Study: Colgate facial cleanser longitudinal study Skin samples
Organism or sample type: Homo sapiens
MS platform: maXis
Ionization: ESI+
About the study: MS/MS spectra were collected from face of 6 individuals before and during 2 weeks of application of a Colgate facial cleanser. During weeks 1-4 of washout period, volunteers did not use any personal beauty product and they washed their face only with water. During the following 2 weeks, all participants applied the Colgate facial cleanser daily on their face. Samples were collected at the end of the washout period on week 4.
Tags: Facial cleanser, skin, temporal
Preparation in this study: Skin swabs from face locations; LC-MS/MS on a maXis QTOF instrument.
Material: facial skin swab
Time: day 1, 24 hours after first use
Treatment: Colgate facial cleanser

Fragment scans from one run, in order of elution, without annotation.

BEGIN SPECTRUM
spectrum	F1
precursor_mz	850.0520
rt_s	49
m/z,интенсивность
256.974,5
299.924,6
431.951,10
563.982,5
675.990,17
695.996,5
808.001,100
809.009,28
810.001,6
850.048,23
END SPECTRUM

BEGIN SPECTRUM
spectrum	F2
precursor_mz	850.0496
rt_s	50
m/z,интенсивность
216.959,7
319.928,8
451.954,10
563.980,7
655.980,7
675.960,13
675.996,18
808.000,100
809.002,23
850.054,40
END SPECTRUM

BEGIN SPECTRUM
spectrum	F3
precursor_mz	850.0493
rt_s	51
m/z,интенсивность
235.942,6
320.931,5
523.962,6
543.968,15
563.953,5
675.982,17
696.003,6
808.004,100
809.006,27
850.047,41
END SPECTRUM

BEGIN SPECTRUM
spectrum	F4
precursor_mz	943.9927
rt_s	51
m/z,интенсивность
169.042,8
413.141,5
419.079,6
423.033,8
470.874,6
488.578,8
613.568,6
688.882,7
727.131,8
943.984,100
END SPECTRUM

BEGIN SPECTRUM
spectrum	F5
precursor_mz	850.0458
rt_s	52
m/z,интенсивность
232.921,12
248.907,8
431.940,6
451.951,10
543.965,6
563.960,10
675.968,11
808.000,100
809.002,23
850.049,30
END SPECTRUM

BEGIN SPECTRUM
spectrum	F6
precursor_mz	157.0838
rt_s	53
m/z,интенсивность
110.071,19
157.083,100
END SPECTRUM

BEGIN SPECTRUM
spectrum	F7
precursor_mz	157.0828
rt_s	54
m/z,интенсивность
95.066,100
END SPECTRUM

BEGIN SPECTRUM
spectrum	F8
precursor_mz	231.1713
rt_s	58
m/z,интенсивность
120.077,91
169.050,100
188.113,55
193.191,86
198.117,57
229.153,16
END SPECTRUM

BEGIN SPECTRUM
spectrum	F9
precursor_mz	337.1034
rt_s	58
m/z,интенсивность
163.105,11
167.033,9
231.084,11
272.267,11
273.254,13
297.128,10
331.212,7
332.227,9
335.235,11
337.107,100
END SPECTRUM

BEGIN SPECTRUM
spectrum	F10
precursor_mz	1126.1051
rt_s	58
m/z,интенсивность
159.096,4
188.070,43
189.076,13
205.096,100
206.099,7
657.973,5
922.017,43
923.018,7
923.997,4
944.000,4
END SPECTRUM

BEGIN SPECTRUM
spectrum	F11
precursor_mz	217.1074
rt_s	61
m/z,интенсивность
148.971,27
159.121,32
173.083,56
181.043,61
183.103,100
199.095,47
200.100,49
END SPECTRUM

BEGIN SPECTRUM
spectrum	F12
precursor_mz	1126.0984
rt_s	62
m/z,интенсивность
146.059,3
188.070,51
189.068,5
190.074,4
205.096,100
206.102,16
922.024,26
923.020,4
END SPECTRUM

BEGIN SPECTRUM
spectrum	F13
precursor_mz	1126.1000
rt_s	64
m/z,интенсивность
188.071,52
189.073,10
205.097,100
206.101,17
321.929,4
922.025,30
923.016,4
END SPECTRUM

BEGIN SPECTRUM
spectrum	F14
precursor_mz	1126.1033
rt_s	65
m/z,интенсивность
188.070,31
205.096,100
206.100,11
922.013,28
923.016,5
END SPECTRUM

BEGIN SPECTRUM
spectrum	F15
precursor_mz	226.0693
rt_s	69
m/z,интенсивность
97.103,80
99.082,92
107.086,78
152.960,94
181.122,81
186.957,66
207.038,77
209.172,83
209.189,100
210.109,72
END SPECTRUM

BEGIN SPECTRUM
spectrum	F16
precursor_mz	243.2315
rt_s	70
m/z,интенсивность
95.049,26
101.058,32
181.050,36
183.100,47
194.236,6
207.104,22
226.221,23
243.235,100
END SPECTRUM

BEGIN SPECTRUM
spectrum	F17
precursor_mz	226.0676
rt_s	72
m/z,интенсивность
85.067,11
85.102,10
127.119,6
129.114,9
171.130,7
186.951,7
205.011,11
209.154,12
209.188,17
226.067,100
END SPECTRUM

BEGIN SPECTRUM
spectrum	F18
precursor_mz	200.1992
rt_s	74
m/z,интенсивность
158.121,13
183.137,9
200.198,100
END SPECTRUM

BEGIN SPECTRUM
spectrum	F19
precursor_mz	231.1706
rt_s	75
m/z,интенсивность
104.077,12
132.106,23
153.091,17
177.085,12
185.175,20
212.116,18
231.167,100
END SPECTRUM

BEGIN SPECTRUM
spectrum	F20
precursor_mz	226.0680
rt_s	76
m/z,интенсивность
83.085,12
147.046,18
186.956,14
191.181,11
226.065,100
END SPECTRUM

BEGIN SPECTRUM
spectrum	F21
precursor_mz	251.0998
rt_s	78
m/z,интенсивность
95.086,18
123.120,26
139.073,14
210.998,8
247.089,16
251.102,100
END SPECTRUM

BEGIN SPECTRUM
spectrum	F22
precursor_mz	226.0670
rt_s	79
m/z,интенсивность
106.051,10
125.101,10
139.108,9
167.069,8
167.106,11
171.136,9
182.987,12
185.044,8
209.191,12
226.065,100
END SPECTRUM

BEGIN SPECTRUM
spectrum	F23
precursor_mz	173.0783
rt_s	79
m/z,интенсивность
172.089,5
173.081,100
END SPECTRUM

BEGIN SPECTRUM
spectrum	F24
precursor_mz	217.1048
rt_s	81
m/z,интенсивность
99.047,27
111.045,26
112.048,21
183.099,27
183.994,22
201.106,34
201.208,19
217.103,100
END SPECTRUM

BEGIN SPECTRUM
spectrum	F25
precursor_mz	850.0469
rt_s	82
m/z,интенсивность
245.935,8
292.924,5
431.955,6
471.972,6
563.968,7
675.985,16
807.995,100
808.995,20
809.986,6
850.039,43
END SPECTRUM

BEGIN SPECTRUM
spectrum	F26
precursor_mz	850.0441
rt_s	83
m/z,интенсивность
164.960,5
234.966,5
256.975,5
299.925,9
328.967,4
563.953,4
675.973,12
808.000,100
809.012,19
850.043,37
END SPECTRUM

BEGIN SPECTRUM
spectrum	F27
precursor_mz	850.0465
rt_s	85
m/z,интенсивность
319.938,10
473.969,7
543.970,12
563.976,13
655.984,7
656.008,8
675.991,13
676.986,8
807.997,100
808.998,12
END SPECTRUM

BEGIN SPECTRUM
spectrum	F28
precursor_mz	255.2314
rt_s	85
m/z,интенсивность
105.033,96
111.122,89
129.094,85
137.131,75
148.037,89
164.153,85
195.066,77
195.101,99
237.216,92
239.148,100
END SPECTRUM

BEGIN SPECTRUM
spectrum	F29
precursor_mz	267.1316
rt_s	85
m/z,интенсивность
95.088,29
97.097,25
123.118,26
125.096,26
129.094,29
153.097,33
193.195,23
225.015,21
257.093,28
267.128,100
END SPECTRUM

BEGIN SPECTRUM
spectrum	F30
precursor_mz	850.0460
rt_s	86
m/z,интенсивность
339.949,7
431.954,10
543.962,10
583.980,7
655.970,6
675.985,8
808.000,100
809.001,18
810.020,5
850.046,38
END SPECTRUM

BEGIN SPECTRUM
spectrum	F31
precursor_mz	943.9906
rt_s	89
m/z,интенсивность
244.043,5
311.030,7
335.184,6
415.918,5
525.085,7
550.017,5
632.002,6
656.070,5
694.963,5
943.994,100
END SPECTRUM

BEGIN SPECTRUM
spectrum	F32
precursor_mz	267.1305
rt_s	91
m/z,интенсивность
139.145,16
191.141,11
220.058,17
221.128,23
224.089,12
227.196,12
237.221,10
267.134,100
END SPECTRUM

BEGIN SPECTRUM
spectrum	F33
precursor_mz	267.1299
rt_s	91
m/z,интенсивность
141.129,8
142.089,19
152.049,10
164.071,11
166.087,10
171.138,12
207.108,13
207.206,8
249.083,9
267.131,100
END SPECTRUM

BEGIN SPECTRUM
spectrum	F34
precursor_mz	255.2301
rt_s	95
m/z,интенсивность
97.103,28
139.108,24
157.123,29
195.172,40
213.011,28
219.206,57
221.153,24
233.032,23
236.109,26
237.223,100
END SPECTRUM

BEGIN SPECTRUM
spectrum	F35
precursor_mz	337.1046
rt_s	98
m/z,интенсивность
86.098,19
123.085,14
173.092,9
197.122,10
207.098,9
239.173,7
333.224,12
335.182,15
335.233,10
337.104,100
END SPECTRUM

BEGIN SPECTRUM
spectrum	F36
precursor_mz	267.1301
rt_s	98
m/z,интенсивность
152.912,15
161.058,3
219.212,17
227.152,19
234.122,9
265.173,12
267.127,100
END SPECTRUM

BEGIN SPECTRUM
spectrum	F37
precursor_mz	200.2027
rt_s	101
m/z,интенсивность
131.074,20
140.048,65
157.998,52
163.154,76
166.074,48
176.970,87
181.077,59
183.100,100
END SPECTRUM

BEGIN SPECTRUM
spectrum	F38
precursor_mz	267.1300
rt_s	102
m/z,интенсивность
95.085,23
111.079,16
199.079,22
203.144,20
207.211,13
210.127,9
215.026,22
249.186,15
251.235,30
267.129,100
END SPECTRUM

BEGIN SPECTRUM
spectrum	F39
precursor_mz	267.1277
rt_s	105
m/z,интенсивность
83.022,27
83.085,28
97.101,19
137.133,43
213.178,22
220.152,27
247.236,18
250.170,22
251.236,21
267.128,100
END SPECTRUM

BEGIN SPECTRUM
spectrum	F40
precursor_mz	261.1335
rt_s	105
m/z,интенсивность
95.085,86
172.060,67
183.095,53
205.097,75
209.151,71
220.081,100
222.016,76
243.231,54
END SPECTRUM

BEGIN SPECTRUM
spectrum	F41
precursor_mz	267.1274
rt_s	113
m/z,интенсивность
136.078,14
226.142,21
250.134,12
251.135,29
267.128,100
END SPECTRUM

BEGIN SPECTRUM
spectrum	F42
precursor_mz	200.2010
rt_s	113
m/z,интенсивность
158.114,29
165.054,11
173.796,6
176.971,14
182.232,4
200.198,100
END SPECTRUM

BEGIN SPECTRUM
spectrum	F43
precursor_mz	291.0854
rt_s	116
m/z,интенсивность
110.070,25
123.045,55
139.038,100
147.042,29
165.054,39
179.072,19
205.097,41
207.064,33
252.064,26
274.112,19
END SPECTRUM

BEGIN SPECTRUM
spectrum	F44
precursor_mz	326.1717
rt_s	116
m/z,интенсивность
153.090,15
165.108,13
173.994,16
181.046,12
191.113,14
253.152,16
262.151,13
280.160,51
281.155,12
326.170,100
END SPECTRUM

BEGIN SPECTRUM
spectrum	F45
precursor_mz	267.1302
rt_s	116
m/z,интенсивность
89.061,21
131.081,14
187.080,19
207.099,20
220.918,14
224.123,14
249.114,16
265.165,14
265.248,15
267.130,100
END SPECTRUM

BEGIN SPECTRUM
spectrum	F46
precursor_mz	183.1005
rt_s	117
m/z,интенсивность
95.050,14
107.951,15
113.964,13
131.970,14
137.099,22
159.967,22
165.093,34
170.062,14
178.987,14
183.104,100
END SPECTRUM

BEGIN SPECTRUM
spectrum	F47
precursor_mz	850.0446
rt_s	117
m/z,интенсивность
247.929,11
268.923,5
318.918,8
359.948,8
451.941,7
543.963,11
675.974,19
807.997,100
809.004,23
850.049,25
END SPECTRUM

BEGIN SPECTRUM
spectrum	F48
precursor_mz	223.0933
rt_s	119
m/z,интенсивность
162.036,11
167.097,10
205.126,10
216.967,11
223.091,100
END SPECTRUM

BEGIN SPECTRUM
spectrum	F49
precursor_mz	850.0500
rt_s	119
m/z,интенсивность
248.909,7
431.959,6
523.968,6
563.967,6
655.955,9
694.022,6
808.001,100
809.018,12
810.005,7
850.044,31
END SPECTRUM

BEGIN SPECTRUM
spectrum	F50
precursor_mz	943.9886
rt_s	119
m/z,интенсивность
193.048,11
233.158,10
303.087,10
314.205,15
345.014,8
346.075,10
368.968,8
501.156,9
712.210,11
943.992,100
END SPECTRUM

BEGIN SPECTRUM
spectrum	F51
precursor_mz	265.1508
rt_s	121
m/z,интенсивность
101.054,19
118.086,14
120.083,49
172.117,21
175.114,11
203.059,11
221.119,14
249.109,26
259.040,15
265.154,100
END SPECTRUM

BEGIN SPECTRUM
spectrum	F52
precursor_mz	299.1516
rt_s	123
m/z,интенсивность
89.060,59
93.066,42
127.080,71
221.222,56
257.241,100
275.143,41
275.258,40
283.177,40
291.084,48
297.156,46
END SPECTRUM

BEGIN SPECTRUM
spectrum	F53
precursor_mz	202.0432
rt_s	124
m/z,интенсивность
84.007,3
123.084,7
165.093,6
165.114,6
166.119,5
174.120,4
175.037,7
183.105,19
184.112,11
202.047,100
END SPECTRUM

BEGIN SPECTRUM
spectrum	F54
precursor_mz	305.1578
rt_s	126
m/z,интенсивность
107.084,6
137.062,33
159.096,6
175.029,9
186.076,8
191.073,7
226.150,7
247.106,10
276.097,8
305.159,100
END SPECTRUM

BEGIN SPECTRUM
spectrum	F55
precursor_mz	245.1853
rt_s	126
m/z,интенсивность
86.095,12
87.098,5
100.075,4
140.110,4
203.127,4
209.116,6
209.158,3
211.134,7
229.145,3
245.188,100
END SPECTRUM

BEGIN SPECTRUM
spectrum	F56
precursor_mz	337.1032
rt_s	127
m/z,интенсивность
110.073,12
171.135,11
188.062,12
235.048,13
279.135,11
283.157,16
293.108,10
319.119,23
335.143,10
337.100,100
END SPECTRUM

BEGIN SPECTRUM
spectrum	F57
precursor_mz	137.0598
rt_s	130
m/z,интенсивность
122.036,6
137.058,100
END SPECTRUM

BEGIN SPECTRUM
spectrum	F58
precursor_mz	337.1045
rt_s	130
m/z,интенсивность
125.098,80
132.055,81
157.087,71
169.130,61
173.081,94
231.088,65
320.284,73
331.212,70
335.219,65
335.237,100
END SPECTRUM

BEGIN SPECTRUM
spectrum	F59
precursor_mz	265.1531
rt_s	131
m/z,интенсивность
116.071,5
159.090,8
166.088,18
187.077,8
189.097,5
207.103,6
219.097,6
237.165,7
249.109,14
265.151,100
END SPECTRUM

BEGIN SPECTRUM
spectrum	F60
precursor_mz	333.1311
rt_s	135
m/z,интенсивность
116.072,19
129.100,22
137.061,35
167.070,100
168.073,43
173.128,43
188.071,67
205.100,22
229.160,19
331.215,27
END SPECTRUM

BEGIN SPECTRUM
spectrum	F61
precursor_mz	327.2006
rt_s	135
m/z,интенсивность
133.088,86
169.048,57
169.101,49
221.129,44
229.138,39
265.150,51
278.113,40
301.250,39
325.171,100
327.199,54
END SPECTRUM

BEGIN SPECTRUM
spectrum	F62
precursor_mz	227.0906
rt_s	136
m/z,интенсивность
163.038,12
167.065,13
178.063,11
181.956,12
191.066,14
195.073,16
209.078,58
209.194,18
211.128,9
227.087,100
END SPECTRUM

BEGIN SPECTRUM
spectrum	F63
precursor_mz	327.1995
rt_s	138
m/z,интенсивность
107.048,69
128.032,41
133.085,100
165.088,37
170.137,39
177.103,52
187.120,39
215.146,37
325.168,44
325.269,39
END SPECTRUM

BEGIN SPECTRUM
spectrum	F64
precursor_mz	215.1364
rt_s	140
m/z,интенсивность
107.079,15
155.107,18
155.144,11
156.111,20
195.181,14
196.142,12
197.112,10
215.138,100
END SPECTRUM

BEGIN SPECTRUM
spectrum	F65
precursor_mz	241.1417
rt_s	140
m/z,интенсивность
103.038,13
137.133,19
141.053,13
155.103,15
195.064,14
197.127,29
205.193,26
223.131,16
225.146,19
241.138,100
END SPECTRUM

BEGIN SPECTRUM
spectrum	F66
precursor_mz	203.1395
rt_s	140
m/z,интенсивность
125.094,10
142.115,7
185.069,4
187.092,21
203.137,100
END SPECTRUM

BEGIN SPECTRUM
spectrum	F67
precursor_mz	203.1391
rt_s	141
m/z,интенсивность
120.084,5
132.107,8
142.115,6
175.114,4
178.971,5
183.082,10
187.100,11
203.138,100
END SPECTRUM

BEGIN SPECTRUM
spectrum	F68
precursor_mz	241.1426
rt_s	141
m/z,интенсивность
84.045,22
164.035,14
176.125,11
181.085,13
197.142,11
200.201,13
223.217,14
225.145,27
225.178,10
241.143,100
END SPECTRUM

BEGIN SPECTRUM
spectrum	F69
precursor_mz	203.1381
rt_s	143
m/z,интенсивность
114.130,15
142.128,17
156.100,13
157.062,4
184.070,14
185.131,12
187.099,16
203.137,100
END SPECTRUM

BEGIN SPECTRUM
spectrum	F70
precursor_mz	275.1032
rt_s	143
m/z,интенсивность
97.103,20
159.092,64
160.086,19
168.079,13
184.079,79
188.070,14
202.086,100
223.135,21
232.116,14
259.082,17
END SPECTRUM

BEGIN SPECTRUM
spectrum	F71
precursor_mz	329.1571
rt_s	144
m/z,интенсивность
107.048,100
119.041,25
136.079,51
169.135,94
197.128,52
215.130,30
269.143,26
295.197,22
312.118,23
327.172,38
END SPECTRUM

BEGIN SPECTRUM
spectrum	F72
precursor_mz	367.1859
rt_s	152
m/z,интенсивность
109.063,44
133.048,50
227.162,48
228.063,53
242.084,49
309.161,47
349.146,55
365.126,100
365.164,85
365.208,48
END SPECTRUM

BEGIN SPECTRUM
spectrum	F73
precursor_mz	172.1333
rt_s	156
m/z,интенсивность
109.103,18
111.085,21
150.013,8
154.118,15
155.104,10
172.134,100
END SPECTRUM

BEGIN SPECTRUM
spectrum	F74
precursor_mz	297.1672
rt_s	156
m/z,интенсивность
131.054,24
173.998,19
180.112,19
181.070,21
193.971,18
213.188,22
219.083,21
251.242,19
295.167,34
297.164,100
END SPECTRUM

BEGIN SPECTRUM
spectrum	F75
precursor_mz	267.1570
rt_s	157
m/z,интенсивность
157.064,2
159.078,3
171.120,2
205.084,2
219.102,2
231.057,2
231.113,2
249.113,37
250.114,5
267.155,100
END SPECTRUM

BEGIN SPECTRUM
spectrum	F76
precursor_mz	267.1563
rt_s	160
m/z,интенсивность
173.098,4
187.073,8
199.074,3
237.113,3
249.111,100
250.115,27
267.154,70
END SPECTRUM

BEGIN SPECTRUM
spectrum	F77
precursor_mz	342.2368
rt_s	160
m/z,интенсивность
167.059,20
181.047,100
183.149,75
185.166,26
211.145,54
213.161,27
227.173,24
245.185,24
246.162,22
291.101,22
END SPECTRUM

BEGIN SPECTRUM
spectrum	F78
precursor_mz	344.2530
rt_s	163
m/z,интенсивность
181.047,69
185.162,61
211.077,100
213.159,95
214.164,27
245.095,27
245.182,25
253.086,25
309.111,57
344.250,26
END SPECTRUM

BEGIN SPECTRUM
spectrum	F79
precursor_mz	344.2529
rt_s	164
m/z,интенсивность
181.050,100
182.049,15
185.167,21
187.144,7
211.077,17
213.160,44
214.160,7
245.183,12
309.115,10
344.257,19
END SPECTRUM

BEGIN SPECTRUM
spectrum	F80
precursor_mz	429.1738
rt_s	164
m/z,интенсивность
181.048,20
191.114,21
201.092,21
202.097,30
212.100,21
213.101,20
233.114,39
251.127,100
302.133,20
315.129,24
END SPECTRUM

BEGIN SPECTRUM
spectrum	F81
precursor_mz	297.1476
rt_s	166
m/z,интенсивность
95.086,57
133.061,54
137.095,59
181.086,58
222.224,48
253.165,49
258.251,100
259.095,54
265.252,52
279.135,66
END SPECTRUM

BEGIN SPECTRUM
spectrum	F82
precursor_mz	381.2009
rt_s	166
m/z,интенсивность
109.062,22
203.110,21
225.000,21
267.135,32
345.144,21
345.188,32
363.157,33
363.191,33
365.195,27
381.199,100
END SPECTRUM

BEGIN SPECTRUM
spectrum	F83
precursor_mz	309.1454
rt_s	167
m/z,интенсивность
99.079,13
121.040,11
149.100,10
163.053,10
170.994,10
194.111,9
197.132,11
209.082,17
307.147,11
309.144,100
END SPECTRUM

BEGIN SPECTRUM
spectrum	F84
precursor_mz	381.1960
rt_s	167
m/z,интенсивность
95.050,55
167.072,54
180.082,57
193.080,60
215.139,72
267.136,71
323.197,100
345.142,85
363.187,95
379.180,53
END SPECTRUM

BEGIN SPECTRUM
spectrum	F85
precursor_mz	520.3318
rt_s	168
m/z,интенсивность
137.019,26
195.094,34
219.100,40
221.140,36
247.132,28
265.138,26
283.162,29
357.175,35
503.311,100
504.303,43
END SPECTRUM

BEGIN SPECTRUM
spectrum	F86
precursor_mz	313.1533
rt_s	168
m/z,интенсивность
97.027,61
120.076,100
147.119,79
151.041,95
194.081,54
235.077,55
236.163,43
295.084,42
297.135,43
311.156,71
END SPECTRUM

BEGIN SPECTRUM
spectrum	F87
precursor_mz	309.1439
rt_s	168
m/z,интенсивность
121.046,6
149.095,8
214.123,5
227.128,7
237.090,7
248.165,5
265.255,7
291.137,11
307.152,17
309.146,100
END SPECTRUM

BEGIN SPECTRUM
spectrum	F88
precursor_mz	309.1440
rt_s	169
m/z,интенсивность
163.073,48
168.073,38
194.107,59
205.119,47
237.092,63
272.051,46
275.165,45
293.125,38
293.145,49
307.146,100
END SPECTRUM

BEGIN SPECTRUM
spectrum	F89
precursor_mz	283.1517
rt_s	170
m/z,интенсивность
122.071,16
123.042,18
135.080,15
140.152,19
183.099,29
225.110,24
244.240,18
265.149,15
281.164,16
283.150,100
END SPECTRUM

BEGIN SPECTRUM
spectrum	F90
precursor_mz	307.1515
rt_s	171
m/z,интенсивность
137.091,5
139.053,8
167.068,5
181.056,5
190.102,5
194.112,7
251.120,6
287.119,5
305.149,6
307.151,100
END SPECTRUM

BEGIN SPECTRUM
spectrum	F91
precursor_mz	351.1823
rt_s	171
m/z,интенсивность
99.044,8
176.120,9
203.099,8
204.105,13
207.064,8
292.160,8
325.205,9
333.155,11
349.161,8
351.184,100
END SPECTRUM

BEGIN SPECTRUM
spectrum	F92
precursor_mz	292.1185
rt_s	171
m/z,интенсивность
134.089,70
149.101,76
175.108,89
201.032,100
253.087,74
272.150,75
275.109,75
275.253,73
277.997,77
281.101,75
END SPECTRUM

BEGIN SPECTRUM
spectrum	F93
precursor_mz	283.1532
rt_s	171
m/z,интенсивность
123.046,23
139.095,17
167.067,44
169.103,27
189.128,24
226.119,19
227.200,22
265.149,56
281.133,26
283.150,100
END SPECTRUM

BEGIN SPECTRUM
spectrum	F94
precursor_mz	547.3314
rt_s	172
m/z,интенсивность
121.063,17
133.088,95
177.109,23
184.099,15
221.138,36
285.135,25
365.087,16
459.283,16
545.200,50
547.339,100
END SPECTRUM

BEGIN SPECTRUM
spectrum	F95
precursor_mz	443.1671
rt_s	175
m/z,интенсивность
166.074,18
181.058,19
266.134,18
293.142,18
303.098,17
383.228,19
440.251,18
441.218,24
441.307,28
443.172,100
END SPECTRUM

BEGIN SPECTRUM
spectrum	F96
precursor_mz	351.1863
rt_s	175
m/z,интенсивность
130.052,7
133.085,8
144.095,6
151.022,6
151.085,7
219.105,7
225.993,7
229.156,6
349.170,11
351.186,100
END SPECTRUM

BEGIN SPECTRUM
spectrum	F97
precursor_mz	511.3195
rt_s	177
m/z,интенсивность
165.069,4
181.051,33
182.052,4
191.079,5
249.145,6
267.156,100
268.159,14
343.099,6
509.231,6
509.274,4
END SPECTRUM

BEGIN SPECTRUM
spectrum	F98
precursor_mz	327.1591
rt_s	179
m/z,интенсивность
133.070,34
137.060,71
163.071,38
263.107,20
269.170,20
296.141,34
301.137,22
311.126,21
325.202,19
327.163,100
END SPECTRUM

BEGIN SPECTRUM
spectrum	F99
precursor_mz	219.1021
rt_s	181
m/z,интенсивность
90.029,4
109.101,16
155.051,7
161.054,7
162.092,29
167.102,17
175.111,17
182.070,24
189.095,17
219.104,100
END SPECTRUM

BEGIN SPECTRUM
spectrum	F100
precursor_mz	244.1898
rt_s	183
m/z,интенсивность
98.096,7
99.083,15
130.121,9
180.136,9
198.186,69
199.187,31
202.112,10
203.057,9
226.212,7
244.187,100
END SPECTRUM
